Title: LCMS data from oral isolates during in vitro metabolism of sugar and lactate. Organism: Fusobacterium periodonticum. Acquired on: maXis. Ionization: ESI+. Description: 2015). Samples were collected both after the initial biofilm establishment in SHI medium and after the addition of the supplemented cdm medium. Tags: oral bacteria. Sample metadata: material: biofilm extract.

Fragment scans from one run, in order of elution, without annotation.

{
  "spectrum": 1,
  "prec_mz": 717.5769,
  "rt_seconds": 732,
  "ms2": [[125.005, 9], [174.956, 6], [184.072, 100], [185.084, 20], [187.153, 8], [232.910, 10], [264.268, 7], [282.288, 8], [287.316, 6], [289.936, 8], [297.120, 7], [299.123, 8], [306.873, 12], [343.066, 7], [390.290, 8], [405.198, 6], [406.818, 9], [408.767, 9], [466.336, 8], [506.821, 7], [514.896, 12], [515.284, 7], [525.919, 7], [575.547, 28], [577.509, 14], [577.872, 8], [578.526, 8], [578.562, 9], [636.076, 7], [655.298, 7], [659.273, 7], [668.807, 7], [673.690, 7], [685.368, 7], [714.552, 7], [717.580, 16]]
}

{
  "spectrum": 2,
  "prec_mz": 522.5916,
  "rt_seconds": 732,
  "ms2": [[149.902, 5], [177.114, 6], [184.078, 5], [233.083, 4], [238.883, 3], [243.237, 5], [261.238, 5], [270.316, 9], [271.330, 4], [284.287, 3], [324.054, 3], [340.935, 4], [352.986, 4], [353.177, 3], [356.901, 5], [377.903, 4], [384.781, 4], [406.417, 3], [406.946, 3], [423.230, 5], [453.074, 4], [458.329, 4], [461.287, 4], [462.309, 5], [464.507, 4], [479.310, 4], [480.355, 3], [481.277, 5], [481.333, 3], [482.281, 3], [485.359, 3], [499.366, 3], [519.346, 3], [520.306, 4], [520.609, 4], [522.595, 100]]
}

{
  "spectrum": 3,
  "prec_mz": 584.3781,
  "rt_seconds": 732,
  "ms2": [[109.098, 16], [144.042, 20], [158.966, 24], [174.901, 14], [183.180, 30], [212.958, 27], [216.935, 16], [231.140, 16], [262.988, 15], [272.947, 26], [282.278, 16], [303.175, 19], [315.191, 16], [316.723, 32], [354.847, 18], [363.929, 14], [369.374, 32], [397.237, 11], [427.103, 20], [435.448, 15], [445.254, 11], [447.908, 10], [468.306, 12], [479.833, 12], [514.923, 13], [516.894, 18], [520.901, 12], [564.540, 19], [566.812, 13], [568.438, 18], [573.894, 17], [580.458, 17], [581.377, 22], [582.330, 11], [582.393, 14], [584.379, 100]]
}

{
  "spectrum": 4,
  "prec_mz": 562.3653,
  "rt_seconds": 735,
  "ms2": [[151.152, 22], [193.074, 13], [193.977, 20], [233.220, 25], [242.821, 12], [243.150, 15], [245.742, 16], [256.268, 25], [257.273, 29], [271.977, 25], [288.852, 23], [290.936, 32], [324.402, 12], [337.200, 27], [339.283, 17], [341.906, 14], [362.942, 16], [402.861, 18], [422.313, 28], [423.320, 20], [423.373, 20], [424.385, 27], [426.902, 18], [443.337, 24], [454.995, 20], [484.767, 32], [495.349, 23], [517.310, 18], [551.910, 13], [558.663, 15], [559.426, 92], [559.519, 20], [559.552, 34], [560.430, 62], [560.475, 26], [562.368, 100]]
}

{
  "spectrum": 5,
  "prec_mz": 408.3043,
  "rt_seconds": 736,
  "ms2": [[122.057, 7], [123.055, 6], [125.001, 4], [136.074, 5], [137.002, 4], [150.088, 8], [151.062, 5], [151.097, 6], [164.105, 7], [165.119, 5], [167.089, 5], [178.119, 23], [179.087, 4], [184.059, 4], [192.135, 7], [206.149, 10], [209.153, 5], [221.174, 94], [222.178, 20], [236.161, 20], [237.163, 4], [249.164, 4], [250.177, 100], [251.179, 21], [252.184, 4], [264.269, 8], [266.171, 35], [267.177, 10], [294.180, 5], [302.980, 5], [304.253, 4], [311.236, 5], [356.112, 6], [359.654, 5], [362.299, 15], [406.290, 18]]
}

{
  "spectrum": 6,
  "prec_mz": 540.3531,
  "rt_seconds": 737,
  "ms2": [[173.074, 14], [200.952, 16], [221.177, 13], [252.176, 12], [264.270, 9], [265.290, 13], [266.166, 12], [275.937, 21], [282.277, 13], [311.293, 18], [336.929, 15], [339.844, 11], [381.338, 15], [398.372, 10], [408.308, 14], [412.906, 15], [424.848, 10], [481.329, 15], [492.549, 11], [493.544, 12], [507.497, 10], [509.306, 9], [518.822, 20], [521.410, 15], [521.587, 14], [522.296, 12], [522.869, 14], [537.358, 9], [537.395, 9], [537.561, 12], [537.626, 14], [537.843, 18], [538.375, 17], [538.411, 12], [538.574, 12], [540.359, 100]]
}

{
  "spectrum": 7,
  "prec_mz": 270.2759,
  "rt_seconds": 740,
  "ms2": [[96.960, 11], [129.006, 7], [130.823, 6], [134.997, 9], [135.115, 9], [156.964, 10], [208.092, 8], [215.180, 19], [217.199, 8], [243.125, 8], [268.125, 11], [270.280, 100]]
}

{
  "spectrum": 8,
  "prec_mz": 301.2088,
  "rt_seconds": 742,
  "ms2": [[110.108, 7], [183.927, 6], [217.102, 7], [221.230, 6], [230.867, 7], [240.244, 7], [241.248, 8], [257.248, 19], [258.248, 30], [276.260, 12], [282.264, 7], [284.143, 7], [285.133, 8], [298.342, 6], [301.210, 100]]
}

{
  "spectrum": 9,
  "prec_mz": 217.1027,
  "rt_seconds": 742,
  "ms2": [[112.970, 6], [128.981, 5], [166.110, 8], [184.124, 6], [197.192, 4], [201.104, 7], [215.124, 6], [217.105, 100]]
}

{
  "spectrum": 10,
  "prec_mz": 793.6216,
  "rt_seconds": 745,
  "ms2": [[94.025, 4], [123.066, 5], [137.081, 4], [150.088, 14], [151.095, 5], [151.135, 6], [164.107, 5], [178.120, 17], [179.124, 6], [180.095, 4], [180.130, 6], [184.074, 15], [192.133, 9], [206.149, 20], [220.168, 17], [221.175, 70], [222.179, 18], [236.161, 12], [249.171, 6], [250.177, 100], [251.184, 12], [252.154, 5], [266.171, 20], [294.167, 7], [334.307, 6], [352.280, 5], [362.301, 15], [363.304, 7], [390.357, 5], [408.309, 78], [409.309, 34], [417.212, 5], [569.069, 4], [606.548, 5], [705.833, 5], [760.888, 5]]
}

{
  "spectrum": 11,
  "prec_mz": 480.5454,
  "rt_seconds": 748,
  "ms2": [[127.112, 10], [191.055, 10], [226.944, 10], [254.282, 11], [256.294, 8], [270.311, 10], [273.216, 10], [278.943, 8], [280.831, 5], [299.912, 6], [310.162, 7], [328.815, 7], [338.140, 5], [341.324, 8], [364.897, 8], [381.326, 7], [393.197, 7], [415.015, 8], [415.060, 8], [420.956, 9], [424.151, 5], [433.796, 6], [438.255, 9], [453.234, 7], [461.329, 11], [478.338, 6], [480.547, 100]]
}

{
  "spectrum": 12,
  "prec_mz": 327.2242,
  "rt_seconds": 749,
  "ms2": [[132.993, 11], [165.162, 9], [219.180, 10], [252.049, 10], [267.249, 9], [282.317, 11], [284.282, 18], [285.174, 9], [285.299, 11], [286.306, 23], [289.153, 8], [300.177, 13], [303.233, 10], [308.961, 8], [312.160, 8], [323.277, 15], [325.248, 11], [327.226, 100]]
}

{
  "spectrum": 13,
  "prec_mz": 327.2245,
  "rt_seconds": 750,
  "ms2": [[97.101, 7], [107.082, 8], [125.003, 6], [125.099, 6], [135.004, 5], [149.128, 7], [151.008, 5], [157.129, 5], [168.145, 7], [176.984, 6], [185.151, 5], [200.174, 8], [225.056, 4], [228.205, 8], [248.254, 11], [259.116, 8], [266.254, 4], [269.146, 7], [283.255, 5], [284.269, 4], [285.275, 4], [286.321, 7], [287.309, 6], [290.108, 3], [311.113, 5], [311.320, 4], [325.169, 4], [325.227, 5], [325.270, 6], [325.341, 6], [327.227, 100]]
}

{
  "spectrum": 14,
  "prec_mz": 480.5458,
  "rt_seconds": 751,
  "ms2": [[146.033, 6], [167.009, 8], [217.102, 5], [327.196, 6], [327.222, 5], [339.202, 5], [340.836, 6], [381.047, 5], [381.937, 3], [419.055, 7], [436.986, 6], [437.206, 4], [439.323, 4], [439.928, 4], [441.825, 3], [451.042, 6], [451.292, 4], [477.334, 7], [478.064, 3], [478.290, 4], [478.340, 10], [478.390, 6], [480.550, 100]]
}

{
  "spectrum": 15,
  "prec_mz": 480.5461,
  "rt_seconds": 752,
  "ms2": [[174.081, 6], [176.066, 7], [207.880, 7], [217.107, 8], [228.262, 11], [256.295, 11], [268.213, 10], [270.313, 6], [271.220, 5], [276.096, 7], [297.896, 9], [308.863, 7], [309.269, 9], [321.201, 10], [327.214, 8], [331.176, 5], [354.184, 7], [396.218, 9], [412.194, 7], [416.245, 7], [420.360, 6], [439.319, 9], [445.082, 7], [462.510, 10], [465.326, 10], [476.751, 5], [477.425, 5], [478.282, 6], [478.333, 13], [478.343, 7], [480.549, 100]]
}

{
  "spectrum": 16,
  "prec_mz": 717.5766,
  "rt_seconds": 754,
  "ms2": [[95.090, 17], [124.996, 9], [158.959, 12], [164.008, 11], [176.994, 11], [184.072, 100], [185.073, 23], [199.136, 11], [262.926, 9], [282.281, 11], [311.253, 11], [336.919, 12], [364.255, 12], [367.185, 10], [407.279, 10], [431.280, 13], [437.198, 10], [446.893, 10], [463.297, 13], [483.169, 8], [509.500, 9], [514.895, 8], [523.479, 13], [553.346, 13], [573.502, 8], [575.495, 26], [575.539, 24], [576.526, 11], [577.530, 12], [578.542, 9], [578.762, 12], [635.388, 9], [657.464, 12], [712.771, 10], [715.568, 10], [717.582, 38]]
}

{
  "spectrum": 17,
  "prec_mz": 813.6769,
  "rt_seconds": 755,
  "ms2": [[125.000, 7], [166.060, 3], [184.073, 100], [185.076, 8], [467.789, 2], [811.672, 3], [813.686, 17]]
}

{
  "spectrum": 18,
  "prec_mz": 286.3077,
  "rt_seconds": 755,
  "ms2": [[135.002, 8], [136.116, 4], [213.167, 6], [216.891, 9], [220.940, 9], [265.261, 12], [267.213, 9], [284.299, 12], [286.310, 100]]
}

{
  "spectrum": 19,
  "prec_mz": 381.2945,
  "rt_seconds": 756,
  "ms2": [[116.970, 3], [135.009, 2], [158.966, 3], [190.001, 2], [197.069, 3], [237.108, 4], [243.066, 3], [250.091, 4], [264.267, 2], [281.105, 2], [296.290, 2], [320.660, 2], [338.144, 3], [339.192, 3], [340.153, 3], [341.229, 3], [346.221, 2], [364.358, 3], [365.152, 3], [379.181, 2], [379.254, 2], [379.297, 3], [381.298, 100]]
}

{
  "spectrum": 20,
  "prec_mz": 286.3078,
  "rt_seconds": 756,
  "ms2": [[115.965, 5], [134.997, 6], [137.140, 15], [146.094, 9], [153.133, 11], [158.890, 6], [178.170, 11], [181.157, 10], [189.162, 9], [218.103, 8], [218.924, 7], [242.849, 8], [244.822, 8], [256.091, 7], [259.241, 7], [266.251, 8], [268.268, 10], [268.304, 7], [284.292, 10], [286.310, 100]]
}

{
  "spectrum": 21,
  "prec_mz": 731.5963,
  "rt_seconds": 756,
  "ms2": [[124.999, 5], [184.072, 100], [185.086, 4], [220.136, 4], [240.970, 5], [257.220, 4], [265.245, 5], [304.170, 4], [310.934, 4], [327.229, 4], [338.338, 5], [369.275, 4], [415.799, 5], [421.169, 6], [467.398, 4], [471.240, 4], [517.360, 4], [555.408, 6], [585.740, 4], [588.566, 6], [589.554, 21], [590.552, 8], [591.560, 9], [592.067, 4], [592.569, 14], [593.589, 4], [645.113, 4], [664.793, 4], [686.869, 4], [705.976, 5], [711.544, 4], [714.574, 4], [727.995, 4], [729.392, 4], [729.467, 4], [731.605, 35]]
}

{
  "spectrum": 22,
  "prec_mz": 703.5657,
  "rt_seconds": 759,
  "ms2": [[90.976, 7], [159.966, 7], [184.073, 100], [185.079, 12], [185.138, 8], [186.079, 6], [229.105, 7], [245.000, 6], [279.256, 9], [286.260, 8], [345.248, 7], [353.925, 6], [360.957, 7], [365.212, 6], [376.260, 10], [389.190, 8], [400.293, 7], [419.177, 7], [420.262, 9], [432.922, 10], [447.789, 8], [551.825, 7], [561.513, 8], [563.528, 15], [563.548, 16], [563.872, 7], [564.560, 13], [565.518, 8], [614.142, 8], [635.358, 7], [643.985, 7], [700.523, 6], [700.654, 6], [701.517, 7], [701.590, 7], [703.574, 40]]
}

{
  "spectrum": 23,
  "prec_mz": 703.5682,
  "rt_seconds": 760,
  "ms2": [[124.999, 11], [135.117, 6], [166.064, 5], [173.079, 6], [184.072, 100], [185.075, 14], [186.179, 5], [226.946, 5], [280.898, 5], [286.223, 5], [308.290, 7], [311.309, 5], [313.272, 9], [339.281, 5], [355.241, 5], [361.064, 5], [362.870, 5], [362.930, 5], [389.206, 6], [412.865, 6], [477.946, 5], [499.895, 6], [502.497, 6], [522.592, 5], [549.191, 5], [550.839, 6], [562.536, 6], [563.539, 14], [563.632, 7], [564.532, 5], [598.456, 6], [638.920, 6], [679.020, 7], [685.534, 5], [700.597, 6], [703.573, 46]]
}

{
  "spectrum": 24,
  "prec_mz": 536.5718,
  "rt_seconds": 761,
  "ms2": [[107.966, 13], [181.948, 10], [248.900, 11], [256.282, 9], [262.249, 6], [265.790, 5], [276.913, 12], [281.305, 7], [282.277, 23], [284.295, 15], [286.028, 5], [312.849, 11], [315.230, 10], [325.165, 12], [349.298, 8], [371.757, 11], [383.253, 17], [398.917, 11], [407.119, 8], [420.780, 9], [463.220, 5], [468.818, 7], [480.329, 9], [481.390, 9], [492.542, 27], [494.141, 8], [494.335, 8], [495.327, 7], [531.299, 6], [533.362, 5], [534.377, 12], [534.501, 7], [534.561, 9], [536.578, 100]]
}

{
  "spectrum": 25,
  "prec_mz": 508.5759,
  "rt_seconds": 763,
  "ms2": [[135.003, 13], [163.033, 10], [167.004, 6], [172.977, 9], [206.925, 9], [213.199, 11], [240.229, 7], [241.001, 9], [244.847, 9], [254.285, 8], [256.301, 7], [268.307, 8], [271.311, 9], [302.212, 7], [315.007, 11], [328.223, 7], [335.306, 9], [336.291, 10], [363.784, 9], [369.217, 7], [379.296, 8], [385.230, 6], [438.835, 9], [446.358, 8], [449.298, 10], [454.315, 7], [465.244, 8], [465.369, 8], [466.369, 7], [467.359, 8], [489.286, 9], [490.272, 9], [501.806, 10], [505.500, 7], [506.568, 23], [508.576, 100]]
}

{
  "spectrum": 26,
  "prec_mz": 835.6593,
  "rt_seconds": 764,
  "ms2": [[135.001, 10], [135.119, 15], [144.082, 11], [146.983, 29], [184.072, 83], [185.081, 10], [226.944, 11], [264.329, 10], [270.967, 11], [310.937, 11], [315.010, 12], [331.107, 10], [339.866, 11], [365.133, 11], [370.928, 9], [416.220, 10], [417.927, 9], [431.288, 9], [613.632, 10], [630.596, 9], [650.590, 14], [652.598, 52], [653.605, 35], [655.607, 14], [716.782, 11], [748.526, 10], [765.528, 11], [774.602, 10], [776.586, 31], [777.593, 10], [778.593, 11], [798.564, 10], [814.675, 9], [832.704, 12], [833.669, 21], [835.666, 100]]
}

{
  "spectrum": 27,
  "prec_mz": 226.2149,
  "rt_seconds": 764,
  "ms2": [[111.113, 13], [114.951, 8], [141.983, 10], [143.953, 6], [158.967, 8], [163.968, 12], [184.210, 8], [186.103, 13], [212.149, 14], [226.217, 100]]
}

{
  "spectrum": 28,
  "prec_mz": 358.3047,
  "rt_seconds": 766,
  "ms2": [[97.097, 14], [104.109, 10], [151.968, 6], [162.940, 9], [169.107, 12], [184.075, 9], [184.232, 5], [195.076, 11], [217.082, 13], [219.118, 8], [264.264, 6], [266.901, 7], [267.268, 9], [268.265, 10], [282.274, 10], [315.343, 9], [316.231, 10], [356.175, 13], [356.277, 8], [356.329, 9], [358.309, 100]]
}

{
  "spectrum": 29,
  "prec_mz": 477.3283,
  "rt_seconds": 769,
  "ms2": [[107.048, 23], [121.071, 19], [135.041, 27], [150.065, 19], [150.095, 22], [151.128, 23], [163.114, 25], [167.063, 26], [167.882, 12], [168.073, 21], [179.141, 16], [219.104, 24], [242.288, 16], [270.983, 22], [280.995, 13], [290.699, 25], [391.235, 18], [414.254, 22], [414.302, 19], [420.246, 17], [433.354, 21], [457.316, 19], [462.480, 11], [474.238, 17], [474.301, 35], [475.327, 65], [475.401, 13], [475.796, 12], [477.332, 100]]
}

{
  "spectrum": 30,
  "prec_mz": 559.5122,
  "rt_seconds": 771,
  "ms2": [[135.004, 16], [200.963, 7], [257.226, 14], [263.155, 8], [270.984, 11], [271.987, 8], [282.893, 10], [285.930, 11], [331.187, 12], [336.916, 7], [338.924, 10], [352.904, 14], [420.854, 8], [420.883, 13], [435.332, 8], [440.826, 8], [443.236, 8], [444.272, 6], [477.081, 8], [491.305, 9], [492.311, 9], [494.898, 9], [506.503, 6], [518.999, 5], [519.448, 7], [524.846, 12], [528.642, 6], [543.484, 7], [553.117, 7], [557.450, 10], [557.553, 9], [559.516, 100]]
}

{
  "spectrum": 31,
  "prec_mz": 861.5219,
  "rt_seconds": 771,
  "ms2": [[108.946, 12], [149.133, 14], [158.966, 13], [174.953, 16], [200.949, 27], [226.950, 13], [329.216, 11], [336.934, 11], [384.259, 11], [456.312, 16], [488.257, 13], [496.577, 12], [542.490, 100], [543.499, 19], [546.346, 19], [559.369, 12], [586.814, 13], [591.825, 11], [615.480, 13], [643.915, 13], [655.940, 13], [666.478, 21], [667.468, 14], [668.490, 12], [675.519, 11], [698.660, 11], [699.791, 14], [725.552, 18], [725.634, 14], [726.556, 33], [760.482, 13], [793.527, 14], [857.589, 11], [859.499, 15], [859.590, 11], [861.519, 11]]
}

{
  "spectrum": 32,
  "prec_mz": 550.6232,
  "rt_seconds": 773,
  "ms2": [[195.051, 7], [225.059, 5], [226.956, 10], [267.919, 7], [270.980, 16], [273.851, 6], [296.325, 14], [298.345, 13], [330.904, 9], [371.918, 12], [394.880, 10], [411.185, 10], [416.968, 17], [457.401, 11], [464.331, 9], [465.287, 10], [491.287, 9], [493.354, 10], [494.800, 6], [497.167, 5], [505.862, 7], [509.302, 7], [536.514, 11], [547.416, 7], [548.516, 10], [550.626, 100]]
}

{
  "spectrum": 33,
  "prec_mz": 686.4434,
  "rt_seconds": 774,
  "ms2": [[115.073, 4], [133.089, 3], [136.007, 3], [158.963, 3], [159.181, 3], [184.075, 4], [240.260, 3], [243.939, 3], [270.974, 3], [285.224, 3], [319.915, 3], [328.883, 4], [329.949, 3], [359.217, 3], [379.936, 3], [401.249, 3], [460.436, 3], [508.480, 3], [542.492, 3], [543.446, 3], [544.458, 3], [547.472, 3], [548.660, 3], [552.863, 3], [555.285, 3], [562.838, 3], [614.956, 3], [616.270, 3], [626.888, 3], [666.492, 3], [671.861, 3], [684.392, 3], [684.442, 5], [684.594, 3], [686.446, 100]]
}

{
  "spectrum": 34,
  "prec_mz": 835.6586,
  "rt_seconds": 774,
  "ms2": [[97.101, 13], [120.966, 14], [135.001, 10], [146.982, 12], [184.073, 59], [185.086, 11], [185.992, 11], [206.062, 13], [213.112, 12], [218.115, 10], [226.955, 22], [245.084, 12], [416.890, 10], [487.320, 12], [617.877, 10], [634.616, 12], [649.538, 12], [652.600, 49], [653.608, 30], [654.601, 17], [673.586, 10], [725.536, 15], [728.241, 10], [746.888, 10], [751.818, 12], [776.589, 35], [776.697, 11], [777.594, 11], [777.610, 21], [778.594, 16], [796.664, 13], [814.263, 12], [832.598, 10], [832.701, 19], [833.652, 11], [835.664, 100]]
}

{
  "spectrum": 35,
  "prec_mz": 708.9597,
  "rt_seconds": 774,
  "ms2": [[124.077, 12], [126.006, 8], [135.000, 8], [173.079, 8], [184.074, 100], [184.921, 9], [185.075, 38], [186.079, 13], [190.146, 8], [201.951, 6], [227.952, 9], [242.932, 9], [266.131, 10], [306.925, 11], [337.233, 7], [343.184, 9], [362.938, 7], [430.908, 7], [447.869, 7], [495.850, 8], [498.894, 7], [563.542, 7], [642.527, 7], [664.330, 8], [664.453, 7], [670.784, 10], [692.848, 8], [694.363, 11], [702.352, 7], [704.579, 6], [705.483, 6], [705.576, 64], [706.525, 8], [706.583, 14], [706.985, 7], [708.954, 31]]
}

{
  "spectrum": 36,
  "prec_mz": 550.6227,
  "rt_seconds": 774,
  "ms2": [[97.101, 8], [99.078, 12], [135.005, 10], [150.129, 9], [172.072, 8], [195.112, 9], [203.189, 9], [235.129, 9], [242.068, 12], [264.290, 11], [277.931, 9], [280.898, 8], [285.853, 7], [296.338, 7], [298.353, 13], [314.139, 7], [359.994, 11], [389.378, 10], [393.319, 16], [448.286, 7], [465.025, 9], [479.335, 7], [479.950, 7], [481.377, 10], [483.339, 9], [485.257, 6], [502.372, 12], [505.133, 7], [509.333, 9], [510.339, 6], [512.328, 9], [547.379, 6], [548.236, 7], [548.329, 9], [548.585, 7], [550.626, 100]]
}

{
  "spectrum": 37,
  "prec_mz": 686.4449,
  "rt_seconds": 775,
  "ms2": [[109.104, 7], [146.975, 7], [150.125, 12], [175.141, 9], [184.072, 8], [191.055, 9], [214.133, 9], [226.941, 8], [232.910, 9], [233.150, 9], [242.945, 7], [269.871, 7], [270.967, 8], [273.186, 14], [291.249, 8], [296.900, 11], [335.106, 9], [359.881, 7], [364.863, 7], [421.810, 8], [465.931, 11], [467.402, 7], [471.330, 7], [493.464, 9], [522.128, 7], [542.565, 8], [582.834, 9], [618.476, 9], [642.179, 8], [642.915, 10], [643.437, 7], [649.218, 7], [681.844, 7], [683.951, 10], [684.872, 8], [686.450, 100]]
}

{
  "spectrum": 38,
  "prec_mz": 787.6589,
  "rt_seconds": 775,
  "ms2": [[133.107, 9], [135.005, 10], [146.981, 10], [150.129, 9], [177.084, 9], [184.073, 100], [184.105, 11], [185.077, 30], [226.947, 9], [242.936, 10], [264.264, 10], [275.950, 12], [298.064, 12], [303.188, 11], [310.935, 9], [314.298, 9], [363.287, 12], [402.793, 12], [404.841, 12], [430.928, 10], [446.876, 10], [506.355, 9], [514.886, 10], [589.573, 12], [605.552, 13], [606.531, 10], [610.567, 10], [621.399, 11], [652.909, 10], [668.487, 13], [725.569, 17], [784.585, 17], [785.509, 10], [785.568, 21], [785.606, 12], [787.667, 15]]
}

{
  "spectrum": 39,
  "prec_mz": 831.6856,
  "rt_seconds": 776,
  "ms2": [[104.107, 14], [125.001, 14], [146.985, 54], [184.073, 100], [206.030, 14], [226.947, 13], [286.961, 14], [303.157, 13], [312.019, 12], [364.878, 11], [377.906, 14], [465.923, 14], [476.890, 11], [480.547, 13], [516.278, 12], [522.588, 17], [523.598, 14], [599.216, 13], [612.613, 12], [650.519, 13], [650.573, 15], [652.591, 47], [653.609, 22], [657.638, 12], [666.476, 12], [681.761, 12], [693.847, 12], [725.556, 13], [726.550, 13], [762.772, 11], [776.596, 17], [784.164, 11], [785.123, 11], [829.635, 12], [829.790, 13], [831.688, 45]]
}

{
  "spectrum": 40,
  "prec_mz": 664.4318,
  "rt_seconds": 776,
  "ms2": [[130.164, 59], [146.009, 53], [150.148, 56], [163.155, 44], [164.021, 71], [200.951, 46], [218.930, 43], [226.956, 46], [240.952, 66], [270.977, 59], [311.295, 68], [313.213, 49], [318.888, 45], [337.315, 42], [342.197, 45], [395.807, 48], [427.023, 75], [463.210, 42], [463.364, 58], [524.917, 44], [561.874, 46], [577.523, 100], [592.491, 59], [620.376, 46], [624.423, 43], [625.438, 44], [647.668, 74], [661.417, 55], [661.458, 43], [661.605, 45], [661.910, 68], [662.450, 56], [662.559, 49], [662.607, 56]]
}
